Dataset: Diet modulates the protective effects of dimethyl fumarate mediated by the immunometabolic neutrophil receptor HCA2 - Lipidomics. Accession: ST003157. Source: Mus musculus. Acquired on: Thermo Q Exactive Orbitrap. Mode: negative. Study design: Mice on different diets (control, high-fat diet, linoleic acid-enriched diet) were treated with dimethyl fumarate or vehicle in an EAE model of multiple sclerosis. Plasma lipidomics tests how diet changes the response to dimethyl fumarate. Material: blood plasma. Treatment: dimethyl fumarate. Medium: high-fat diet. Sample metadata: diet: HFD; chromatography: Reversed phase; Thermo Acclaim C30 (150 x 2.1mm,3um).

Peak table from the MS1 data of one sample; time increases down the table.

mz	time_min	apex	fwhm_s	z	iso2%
1742.132	11.40	1.3e5	16	-	-
914.553	11.40	1.2e5	13	-	-
798.609	11.40	1.1e5	16	-	-
1769.144	11.40	1.1e5	16	-	-
1726.147	11.40	8.9e4	19	-	-
982.543	11.40	6.8e4	13	-	-
325.184	11.40	6.5e4	16	-	-
892.608	11.46	6.2e5	16	1	-
876.538	11.46	4.7e5	16	1	-
1956.122	11.46	2.1e5	13	1	66
956.540	11.46	2.1e5	16	-	-
980.585	11.46	2.1e5	16	1	-
1024.526	11.46	2.0e5	13	-	-
1595.144	11.46	1.8e5	13	-	-
872.563	11.46	1.7e5	13	1	-
1048.571	11.46	1.6e5	16	-	-
1028.538	11.46	1.2e5	38	-	-
983.553	11.46	1.1e5	13	-	-
1912.142	11.46	9.9e4	29	-	-
1170.531	11.52	5.5e5	13	1	-
990.570	11.52	4.5e5	16	1	-
1058.557	11.52	2.6e5	13	-	-
792.579	11.57	8.3e5	17	1	-
789.615	11.57	6.9e5	16	1	-
361.164	11.57	4.4e5	129	-	-
780.592	11.57	3.3e5	17	-	-
936.596	11.57	2.3e5	16	1	-
729.594	11.57	1.6e5	13	-	-
405.190	11.57	1.0e5	51	-	-
1803.178	11.63	4.8e5	23	-	-
1646.133	11.63	4.7e5	23	1	-
878.515	11.63	3.2e5	13	-	-
1989.165	11.63	3.1e5	23	-	-
1529.137	11.63	2.2e5	19	-	-
2706.756	11.63	2.1e5	16	-	-
1030.599	11.63	2.0e5	23	1	-
934.617	11.63	1.9e5	16	-	-
1722.197	11.63	1.4e5	13	-	-
818.533	11.63	1.4e5	23	-	-
1026.536	11.63	1.3e5	33	-	-
965.586	11.63	1.2e5	23	-	-
2057.150	11.63	1.1e5	19	-	-
1827.176	11.63	1.0e5	19	-	-
870.580	11.68	7.5e5	19	1	45
2551.814	11.68	5.6e5	13	1	-
1920.176	11.68	5.3e5	19	1	59
758.571	11.68	4.8e5	19	1	-
2619.801	11.68	4.2e5	13	1	-
924.635	11.68	4.1e5	19	1	-
1690.203	11.68	4.0e5	16	1	-
1654.212	11.68	3.9e5	13	1	59
2570.786	11.68	3.7e5	13	1	100
2687.783	11.68	2.8e5	16	1	-
938.567	11.68	2.4e5	23	1	54
1676.222	11.68	2.3e5	16	1	77
1703.240	11.68	2.3e5	13	1	-
2756.768	11.68	2.1e5	16	1	-
2545.790	11.68	2.0e5	13	1	79
1010.565	11.68	1.9e5	23	-	-
1758.191	11.68	1.9e5	19	1	-
2478.804	11.68	1.8e5	13	1	-
1744.219	11.68	1.7e5	16	1	-
2637.774	11.68	1.6e5	19	1	-
1681.226	11.68	1.5e5	32	-	-
1179.604	11.68	1.5e5	13	-	-
728.561	11.68	1.3e5	13	-	-
1700.219	11.68	1.2e5	13	-	-
1652.220	11.68	1.2e5	23	-	-
2588.766	11.68	1.0e5	13	1	-
1791.179	11.68	9.9e4	13	-	-
1472.884	11.74	7.7e5	13	1	41
2527.812	11.74	5.9e5	13	1	-
962.612	11.74	4.6e5	19	1	19
2595.796	11.74	4.3e5	16	1	-
2503.805	11.74	4.0e5	16	1	78
880.681	11.74	3.6e5	19	-	-
980.677	11.74	3.5e5	13	-	-
762.511	11.74	3.3e5	13	-	-
897.598	11.74	3.2e5	26	-	-
913.583	11.74	2.9e5	13	-	-
880.725	11.74	2.8e5	13	-	-
2663.781	11.74	2.8e5	16	1	-
2731.766	11.74	1.8e5	16	1	-
886.584	11.74	1.4e5	30	1	-
1683.197	11.74	1.3e5	20	-	-
1846.159	11.74	1.3e5	45	1	52
1630.204	11.74	1.2e5	16	-	-
1078.556	11.74	1.1e5	23	-	-
1818.169	11.74	1.0e5	26	1	-
2681.765	11.74	9.6e4	13	1	-
1736.199	11.78	6.3e5	33	1	42
1610.152	11.78	5.8e5	9	-	-
1896.175	11.78	4.2e5	20	1	77
1586.152	11.78	3.5e5	16	1	77
856.524	11.78	3.0e5	17	-	-
846.579	11.78	2.5e5	26	-	-
800.562	11.78	2.4e5	13	-	-
856.541	11.78	2.3e5	17	-	-
1872.173	11.78	2.0e5	26	1	56
900.634	11.78	1.9e5	23	1	-
2800.752	11.78	1.4e5	13	1	-
2707.766	11.78	1.4e5	19	1	-
848.581	11.78	1.4e5	19	-	-
2614.776	11.78	1.3e5	16	1	74
873.671	11.78	1.2e5	13	-	-
1750.191	11.78	1.1e5	32	1	-
939.613	11.78	6.9e4	25	-	-
841.647	11.85	7.9e5	16	1	-
1804.186	11.85	4.0e5	26	1	50
910.520	11.85	3.2e5	16	1	-
1964.163	11.85	2.1e5	19	1	91
1988.163	11.85	1.9e5	23	-	-
978.508	11.85	1.7e5	13	-	-
1006.554	11.85	1.6e5	26	1	48
1600.191	11.85	1.6e5	13	1	-
1779.177	11.85	1.4e5	45	1	-
1674.210	11.85	1.3e5	13	-	-
1470.871	11.85	1.3e5	13	-	-
2032.152	11.85	1.2e5	16	1	88
1914.153	11.85	1.1e5	36	1	-
1098.586	11.85	1.1e5	26	1	-
1033.573	11.85	1.0e5	29	-	-
2549.783	11.85	7.9e4	13	-	-
1887.154	11.85	7.8e4	22	-	-
1060.572	11.89	7.2e5	27	1	19
1152.559	11.89	5.0e5	32	1	-
704.562	11.89	5.0e5	20	1	-
1220.547	11.89	3.0e5	23	-	-
878.555	11.89	2.1e5	12	-	-
1602.205	11.89	1.9e5	16	1	-
1626.205	11.89	1.9e5	23	1	59
853.582	11.89	1.7e5	23	-	-
1288.535	11.89	1.6e5	21	1	-
1576.191	11.89	1.2e5	16	-	-
835.607	11.89	1.2e5	22	-	-
982.554	11.89	1.1e5	19	-	-
1645.189	11.89	1.0e5	16	1	-
1042.560	11.89	9.9e4	19	-	-
1939.159	11.89	9.3e4	12	1	-
915.571	11.89	9.2e4	23	-	-
2056.151	11.89	8.6e4	23	-	-
1146.549	11.89	8.0e4	12	-	-
1955.142	11.89	7.8e4	16	-	-
686.575	11.95	4.4e5	13	1	-
640.570	11.95	2.9e5	13	1	-
906.586	11.95	2.8e5	16	1	-
832.570	11.95	1.6e5	13	1	-
1807.184	11.95	1.3e5	25	-	-
908.639	12.00	2.4e5	37	1	-
815.633	12.00	2.0e5	14	-	-
1680.223	12.00	1.1e5	12	-	-
1748.212	12.00	9.9e4	12	-	-
900.554	12.00	9.7e4	13	-	-
1682.213	12.00	9.5e4	12	-	-
1885.188	12.00	6.8e4	12	1	-
1713.170	12.00	6.2e4	20	-	-
1466.877	12.05	8.3e5	16	1	40
752.563	12.05	7.3e5	12	1	-
1004.586	12.05	5.7e5	17	1	22
858.586	12.05	5.7e5	17	1	20
926.572	12.05	4.7e5	21	1	20
808.588	12.05	4.5e5	14	1	-
1128.559	12.05	4.2e5	28	1	-
1196.547	12.05	2.8e5	24	1	-
1062.543	12.05	2.4e5	20	1	-
1264.533	12.05	1.6e5	27	1	-
1035.559	12.05	1.1e5	30	-	-
1534.863	12.05	1.1e5	12	1	-
1332.521	12.05	1.1e5	24	1	-
674.515	12.05	9.0e4	12	-	-
1816.199	12.05	8.4e4	12	1	-
1118.527	12.05	7.1e4	12	1	-
1145.550	12.05	6.9e4	20	-	-
1072.574	12.11	3.6e5	17	1	-
994.558	12.11	3.6e5	17	1	18
1140.562	12.11	2.3e5	17	1	-
1130.531	12.11	1.8e5	20	1	-
1208.551	12.11	1.6e5	14	-	-
905.679	12.11	1.5e5	11	-	-
786.614	12.11	1.5e5	14	-	-
1198.519	12.11	1.3e5	17	1	-
740.608	12.11	1.2e5	14	1	-
1102.543	12.11	1.2e5	40	1	-
1058.559	12.11	1.1e5	20	1	-
1170.532	12.11	9.7e4	27	1	-
991.575	12.11	8.8e4	27	-	-
1276.538	12.11	8.8e4	14	1	-
1126.546	12.11	8.1e4	17	-	-
1077.565	12.11	8.0e4	17	-	-
871.661	12.11	7.6e4	17	-	-
1334.491	12.11	6.5e4	11	-	-
1809.155	12.11	6.4e4	17	-	-
1673.169	12.11	6.3e4	12	-	-
1741.157	12.11	6.2e4	11	-	-
1400.510	12.11	6.0e4	17	-	-
1238.517	12.11	5.8e4	20	-	-
1402.482	12.11	4.7e4	11	-	-
1144.544	12.11	4.7e4	21	-	-
1194.532	12.11	4.6e4	14	-	-
1306.504	12.11	4.1e4	14	-	-
928.534	12.16	6.2e5	14	1	17
996.521	12.16	4.3e5	14	1	20
1064.508	12.16	2.6e5	14	1	18
889.585	12.16	2.4e5	11	1	-
1132.493	12.16	1.4e5	11	1	-
1200.478	12.16	8.8e4	11	-	-
1021.579	12.16	4.0e4	11	-	-
700.532	12.19	8.1e5	14	1	-
768.520	12.19	1.7e5	14	-	-
836.545	12.19	1.5e5	11	-	-
520.912	12.19	8.3e4	14	-	-
885.605	12.19	7.4e4	11	-	-
904.534	12.19	7.3e4	11	-	-
952.588	12.19	6.9e4	11	1	-
940.552	12.19	4.8e4	14	-	-
656.888	12.19	4.7e4	11	-	-
912.539	12.24	5.2e5	11	1	-
980.527	12.24	4.1e5	11	1	-
1048.515	12.24	2.8e5	11	-	-
588.900	12.24	8.5e4	14	-	-
818.630	12.24	7.1e4	11	-	-
866.631	12.29	7.0e5	18	1	-
738.511	12.29	4.1e5	13	1	-
956.679	12.29	3.6e5	13	1	-
902.558	12.29	1.5e5	18	-	-
934.619	12.29	1.0e5	11	1	-
814.600	12.34	4.2e5	19	1	-
1112.563	12.34	1.2e5	22	1	-
1117.566	12.34	9.2e4	27	-	-
1252.536	12.34	6.1e4	19	-	-
861.594	12.34	4.6e4	30	-	-
903.513	12.34	4.1e4	19	-	-
764.527	12.40	6.9e5	13	1	-
982.694	12.40	6.8e5	13	1	-
1549.381	12.40	6.6e5	13	1	-
908.603	12.40	6.5e5	22	1	18
954.510	12.40	6.4e5	16	1	-
1514.885	12.40	6.3e5	10	2	-
780.594	12.40	6.1e5	16	1	13
980.585	12.40	5.4e5	22	1	-
343.995	12.40	4.8e5	227	-	-
293.176	12.40	3.9e5	42	1	-
870.670	12.40	3.8e5	10	-	-
2318.507	12.40	3.5e5	13	1	108
976.590	12.40	3.4e5	22	1	18
1048.573	12.40	2.9e5	22	1	-
1022.498	12.40	2.7e5	16	1	-
1588.168	12.40	2.7e5	13	1	56
824.664	12.40	2.3e5	10	-	-
1582.872	12.40	2.3e5	13	2	-
1482.090	12.40	2.2e5	13	-	-
1522.901	12.40	2.2e5	13	1	-
2280.494	12.40	2.2e5	16	1	-
1617.368	12.40	2.1e5	13	1	-
808.506	12.40	1.9e5	16	1	-
1044.577	12.40	1.9e5	22	1	-
1562.895	12.40	1.9e5	16	1	34
2386.495	12.40	1.8e5	13	1	88
1181.759	12.40	1.7e5	13	2	-
1968.194	12.40	1.6e5	13	-	-
2276.496	12.40	1.6e5	13	1	87
835.526	12.40	1.6e5	16	-	-
1050.680	12.40	1.6e5	13	-	-
1656.149	12.40	1.4e5	19	1	46
1090.483	12.40	1.4e5	16	1	-
370.225	12.40	1.3e5	13	-	-
2349.483	12.40	1.3e5	13	-	-
370.475	12.40	1.2e5	13	-	-
2454.477	12.40	1.2e5	13	1	73
1724.136	12.40	1.1e5	16	1	-
964.629	12.40	9.9e4	19	-	-
1903.159	12.40	9.9e4	19	-	-
1481.144	12.40	9.8e4	13	-	-
1916.189	12.40	9.8e4	13	-	-
1651.864	12.40	9.1e4	13	-	-
1503.887	12.40	8.5e4	16	-	-
1630.883	12.40	8.3e4	16	1	-
1163.754	12.40	8.3e4	22	-	-
2344.486	12.40	7.8e4	13	-	-
1887.199	12.40	7.3e4	13	-	-
1955.190	12.40	7.3e4	13	-	-
876.493	12.40	7.2e4	13	-	-
870.548	12.40	6.9e4	19	-	-
1814.210	12.40	6.0e4	13	-	-
1684.856	12.46	2.8e5	19	1	49
780.557	12.46	2.6e5	22	-	-
872.599	12.46	1.6e5	16	1	-
1720.247	12.46	1.2e5	13	1	-
1651.361	12.46	1.2e5	13	-	-
378.154	12.46	1.2e5	35	-	-
1682.236	12.46	1.1e5	13	1	-
1752.842	12.46	9.6e4	13	1	-
940.587	12.46	9.1e4	13	-	-
1284.242	12.46	8.6e4	13	-	-
1751.233	12.46	8.4e4	13	-	-
1008.574	12.46	8.3e4	13	-	-
1399.871	12.46	8.0e4	13	-	-
1882.194	12.46	7.7e4	19	-	-
1856.224	12.46	7.1e4	13	-	-
898.922	12.46	7.1e4	16	2	-
1544.867	12.46	6.4e4	16	-	-
1158.471	12.46	6.1e4	16	-	-
854.629	12.46	5.1e4	16	-	-
1086.589	12.51	5.4e5	19	1	22
1464.898	12.51	3.5e5	12	1	-
1154.577	12.51	3.0e5	22	1	25
1222.562	12.51	2.1e5	16	1	-
1116.560	12.51	1.9e5	22	-	-
1290.550	12.51	1.3e5	19	-	-
1184.548	12.51	1.1e5	25	-	-
932.914	12.51	9.3e4	13	-	-
1076.563	12.51	7.4e4	19	-	-
810.605	12.56	4.1e5	26	1	-
725.560	12.56	2.7e5	15	-	-
702.547	12.56	2.5e5	26	1	-
897.635	12.61	7.5e5	16	1	-
965.623	12.61	3.8e5	16	1	-
1033.611	12.61	2.3e5	15	1	-
315.042	12.61	1.2e5	66	-	-
2292.489	12.61	9.9e4	22	1	-
769.625	12.66	6.9e5	16	1	-
564.537	12.66	6.5e5	10	-	-
892.646	12.66	5.7e5	22	1	-
1277.812	12.66	3.6e5	13	1	-
1658.841	12.66	3.6e5	13	1	43
714.511	12.66	3.0e5	13	-	-
879.608	12.66	2.6e5	13	-	-
906.625	12.66	2.2e5	17	1	-
1536.880	12.66	2.1e5	13	-	-
1496.885	12.66	1.9e5	13	1	-
1625.848	12.66	1.6e5	16	-	-
1604.870	12.66	1.1e5	13	-	-
339.200	12.66	8.9e4	47	-	-
822.570	12.66	8.3e4	12	-	-
311.169	12.66	8.0e4	37	-	-
1565.861	12.66	7.9e4	12	-	-
836.583	12.71	7.4e5	29	1	-
871.619	12.71	6.8e5	23	1	-
1010.556	12.71	6.1e5	13	1	-
778.578	12.71	4.7e5	20	1	-
2216.461	12.71	4.4e5	13	1	-
1078.546	12.71	3.5e5	17	-	-
939.605	12.71	3.2e5	16	-	-
1146.534	12.71	2.0e5	13	-	-
820.614	12.71	1.9e5	13	-	-
1007.597	12.71	1.7e5	23	-	-
1637.184	12.71	1.5e5	13	-	-
1837.184	12.71	1.3e5	23	-	-
1214.525	12.71	9.8e4	13	-	-
1883.160	12.71	9.6e4	13	-	-
794.534	12.78	4.7e5	14	-	-
864.613	12.78	4.5e5	20	1	-
2242.475	12.78	3.5e5	20	1	94
1438.882	12.78	3.3e5	17	1	-
756.593	12.78	2.7e5	20	1	-
2310.461	12.78	1.6e5	16	1	-
1866.148	12.78	9.2e4	13	-	-
1594.198	12.84	7.9e5	17	1	52
820.550	12.84	7.0e5	17	1	-
1662.184	12.84	4.7e5	14	1	48
1730.172	12.84	3.1e5	14	1	-
888.534	12.84	2.4e5	10	-	-
1591.239	12.84	2.3e5	17	1	34
1659.225	12.84	1.7e5	14	1	-
1604.219	12.84	1.6e5	13	-	-
1143.747	12.84	1.4e5	16	2	-
1798.160	12.84	1.3e5	20	1	-
362.167	12.84	1.1e5	85	-	-
1774.176	12.84	9.2e4	23	-	-
1824.175	12.88	6.2e5	22	1	55
1540.169	12.88	4.2e5	13	1	45
876.635	12.88	3.4e5	19	1	-
1486.901	12.88	3.3e5	13	1	-
849.595	12.88	3.2e5	22	1	-
2407.810	12.88	2.7e5	13	1	-
2475.798	12.88	2.6e5	13	1	108
1617.254	12.88	2.4e5	13	1	-
2611.767	12.88	2.0e5	16	1	83
2543.784	12.88	1.9e5	13	1	-
1685.242	12.88	1.9e5	10	1	-
773.534	12.88	1.7e5	16	-	-
917.587	12.88	1.6e5	31	1	-
1770.210	12.88	1.5e5	22	1	-
1611.183	12.88	1.4e5	13	1	-
1678.163	12.88	1.3e5	13	1	-
1746.150	12.88	1.3e5	16	1	71
962.566	12.88	1.2e5	22	-	-
1701.221	12.88	1.2e5	16	1	94
962.612	12.88	1.1e5	16	-	-
1728.230	12.88	8.7e4	13	-	-
1814.144	12.88	8.3e4	19	1	-
946.585	12.88	7.6e4	32	-	-
971.664	12.94	8.4e5	13	1	24
822.581	12.94	6.4e5	19	1	42
1666.325	12.94	5.1e5	16	1	54
832.544	12.94	4.6e5	19	-	-
869.677	12.94	4.1e5	16	1	-
1251.793	12.94	3.6e5	13	1	-
914.614	12.94	3.5e5	22	1	22
870.623	12.94	3.4e5	22	-	-
